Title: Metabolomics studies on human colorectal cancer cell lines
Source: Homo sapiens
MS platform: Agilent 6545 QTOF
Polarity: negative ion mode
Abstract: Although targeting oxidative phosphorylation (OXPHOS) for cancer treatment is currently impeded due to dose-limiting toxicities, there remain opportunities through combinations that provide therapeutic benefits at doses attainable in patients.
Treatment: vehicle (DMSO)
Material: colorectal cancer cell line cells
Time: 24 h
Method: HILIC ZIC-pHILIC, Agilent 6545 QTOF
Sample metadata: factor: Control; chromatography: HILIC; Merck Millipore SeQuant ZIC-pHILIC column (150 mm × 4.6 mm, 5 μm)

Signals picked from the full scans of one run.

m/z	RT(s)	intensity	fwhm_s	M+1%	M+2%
116.941	1454	6.1e4	55	-	-
99.926	1459	2.1e4	59	-	-
195.922	1460	2.5e4	64	-	-
99.938	1460	1.1e4	59	-	-
198.955	1498	1.0e4	10	-	-
484.903	1523	2.7e4	24	-	-
328.924	1555	2.3e4	160	-	-
435.106	1564	1.3e4	10	-	-
328.945	1566	1.2e4	144	-	-
484.904	1578	5.0e4	41	-	-
435.106	1588	1.7e4	26	-	-
252.014	1589	2.6e4	192	23	-
588.853	1595	1.1e4	126	-	-
388.890	1596	2.6e4	164	-	-
388.912	1596	1.4e4	164	-	-
198.955	1601	1.1e4	19	-	-
484.904	1626	5.1e4	40	-	-
408.902	1629	4.3e4	173	-	-
466.868	1631	1.5e4	149	-	-
484.904	1637	5.4e4	14	-	-
486.878	1638	2.5e4	145	-	-
407.903	1640	5.4e4	174	-	-
252.034	1640	1.4e4	126	-	-
406.924	1641	1.4e5	174	-	-
485.879	1644	2.7e4	148	-	-
435.083	1645	3.5e4	171	-	-
484.879	1647	1.1e5	149	-	-
484.903	1649	5.4e4	5	-	-
406.901	1649	2.6e5	177	-	-
435.106	1649	1.8e4	9	-	-
562.857	1653	2.9e4	123	-	-
484.903	1662	4.4e4	5	-	-
411.089	1664	2.3e4	73	-	-
237.143	1666	2.5e4	97	-	-
237.124	1666	4.8e4	107	-	-
239.139	1677	1.8e4	140	-	-
435.105	1679	1.3e4	16	-	-
154.947	1704	1.2e5	50	-	-
136.951	1706	1.6e4	47	-	-
172.973	1713	1.2e5	48	11	-
154.962	1713	6.7e4	48	-	-
173.957	1713	2.6e4	49	-	-
136.937	1714	3.3e4	48	-	-
172.958	1714	2.4e5	49	-	-
174.957	1715	1.8e4	55	-	-
155.947	1716	1.5e4	49	-	-
116.928	1721	1.7e4	5	-	-
194.905	1722	1.1e5	4	15	10
188.035	1722	6.2e4	4	16	-
144.045	1722	6.1e4	4	13	-
194.922	1722	5.3e4	4	15	10
144.060	1722	3.1e4	4	11	-
188.051	1722	3.0e4	4	-	-
170.996	1722	2.3e4	5	-	-
272.902	1722	1.8e4	5	25	-
435.105	1722	1.7e4	4	-	-
223.170	1722	1.7e4	5	26	-
288.974	1722	1.7e4	5	-	-
238.977	1722	1.4e4	5	-	-
293.175	1722	1.3e4	8	21	-
176.895	1722	1.2e4	4	-	-
171.012	1722	1.2e4	4	-	-
130.992	1722	1.1e4	5	-	-
240.160	1722	1.1e4	7	-	-
406.900	1723	7.2e4	4	21	17
484.879	1723	4.9e4	5	27	21
406.922	1723	3.7e4	5	-	-
272.882	1723	3.5e4	6	27	-
267.159	1723	1.5e4	5	-	-
397.864	1723	6.0e4	7	-	-
562.858	1723	2.5e4	5	33	29
230.986	1723	1.8e4	5	-	-
455.834	1723	1.3e4	5	-	-
94.981	1724	3.2e5	6	-	-
336.898	1724	2.7e5	5	20	15
396.863	1724	2.3e5	4	29	21
474.841	1724	2.2e5	4	34	25
94.993	1724	1.7e5	6	-	-
336.919	1724	1.4e5	4	-	-
414.877	1724	1.2e5	4	31	22
474.866	1724	1.2e5	4	32	-
396.885	1724	1.2e5	4	28	-
518.850	1724	9.0e4	5	37	27
335.900	1724	6.1e4	5	-	-
578.817	1724	6.0e4	4	44	29
337.897	1724	6.0e4	6	-	-
76.970	1724	6.0e4	6	-	-
456.831	1724	5.7e4	4	33	29
395.867	1724	5.3e4	4	-	-
473.846	1724	5.2e4	4	-	-
258.920	1724	5.1e4	5	18	13
534.809	1724	4.8e4	4	42	30
596.827	1724	4.6e4	5	46	33
517.853	1724	4.3e4	5	-	-
674.804	1724	3.1e4	4	44	37
413.878	1724	3.0e4	4	-	-
337.918	1724	3.0e4	6	-	-
76.981	1724	3.0e4	6	-	-
335.921	1724	2.9e4	4	-	-
456.853	1724	2.8e4	3	-	-
552.820	1724	2.7e4	4	42	35
577.819	1724	2.6e4	5	-	-
412.825	1724	2.6e4	4	-	-
395.889	1724	2.5e4	5	-	-
430.834	1724	2.5e4	5	32	25
258.940	1724	2.5e4	5	-	-
595.829	1724	2.3e4	4	-	-
492.854	1724	2.3e4	4	39	27
656.793	1724	2.1e4	4	47	40
588.849	1724	2.0e4	5	42	30
570.834	1724	2.0e4	4	44	32
95.980	1724	1.9e4	6	-	-
499.841	1724	1.8e4	5	-	-
96.978	1724	1.5e4	5	-	-
638.783	1724	1.5e4	4	54	35
510.868	1724	1.4e4	4	-	-
234.924	1724	1.4e4	6	-	-
439.898	1724	1.4e4	5	-	-
666.826	1724	1.3e4	5	45	39
533.812	1724	1.3e4	4	-	-
257.924	1724	1.3e4	6	-	-
430.859	1724	1.3e4	5	-	-
673.807	1724	1.3e4	4	-	-
692.817	1724	1.2e4	5	44	32
318.887	1724	1.2e4	5	26	-
640.831	1724	1.2e4	5	36	36
752.784	1724	1.1e4	4	52	43
648.817	1724	1.0e4	5	41	42
440.870	1725	5.6e4	4	32	21
370.867	1725	4.1e4	5	26	22
500.840	1725	4.0e4	5	39	27
352.858	1725	4.0e4	5	26	21
700.800	1725	2.9e4	4	54	40
440.893	1725	2.7e4	4	-	-
198.954	1725	2.6e4	12	-	-
439.874	1725	2.3e4	4	-	-
622.823	1725	2.2e4	4	46	36
370.889	1725	2.0e4	6	-	-
274.882	1725	1.8e4	6	-	-
699.802	1725	1.8e4	4	-	-
778.777	1725	1.8e4	4	58	41
621.824	1725	1.4e4	4	-	-
682.790	1725	1.4e4	4	63	34
198.970	1725	1.3e4	12	-	-
380.904	1725	1.3e4	7	28	-
544.845	1725	1.2e4	5	43	26
560.806	1725	1.1e4	3	40	-
777.779	1725	1.1e4	4	-	-
232.924	1725	1.2e5	5	-	-
292.891	1725	1.2e5	5	22	16
292.911	1725	6.5e4	5	19	-
232.943	1725	6.1e4	5	-	-
310.902	1725	5.6e4	5	-	-
233.923	1725	1.8e4	5	-	-
115.921	1725	1.4e4	5	-	-
311.901	1725	1.3e4	5	-	-
257.926	1725	1.2e4	9	-	-
96.960	1727	2.3e4	22	-	-
137.940	1727	1.1e4	24	-	-
126.905	1727	3.4e4	9	-	-
126.919	1727	1.6e4	9	-	-
471.940	1738	6.2e4	55	5	-
471.964	1738	3.1e4	20	-	-
498.976	1738	1.2e4	12	-	-
135.945	1739	2.3e4	23	-	-
135.959	1739	1.2e4	22	-	-
353.100	1742	2.8e4	72	-	-
434.099	1742	1.3e4	60	-	-
397.060	1742	1.2e4	64	24	-
352.077	1743	2.8e5	68	22	6
526.041	1743	3.8e4	49	32	16
435.105	1743	2.8e4	12	-	-
164.035	1743	1.4e4	58	-	-
248.975	1761	1.3e7	141	3	-
249.993	1761	2.5e5	135	-	-
1169.973	1761	4.5e4	134	23	-
471.964	1761	2.6e4	24	-	-
435.106	1765	2.7e4	8	-	-
417.094	1768	1.6e4	9	-	-
436.087	1769	1.5e4	110	-	-
498.952	1771	2.4e4	63	-	-
252.998	1771	1.7e4	117	-	-
544.966	1795	1.1e4	86	-	-
471.965	1795	1.1e4	14	-	-
417.096	1805	1.8e4	23	-	-
230.986	1818	6.4e4	3	6	-
231.005	1818	3.0e4	4	-	-
188.035	1818	2.9e4	4	17	-
180.989	1818	2.6e4	3	-	-
288.975	1818	2.3e4	4	-	-
538.960	1818	2.1e4	3	10	-
144.045	1818	2.0e4	5	10	-
338.973	1818	1.9e4	4	-	-
438.966	1818	1.9e4	3	-	-
294.982	1818	1.8e4	3	-	-
388.968	1818	1.8e4	3	-	-
488.963	1818	1.8e4	3	-	-
130.993	1818	1.8e4	4	-	-
244.985	1818	1.6e4	4	-	-
223.170	1818	1.5e4	4	-	-
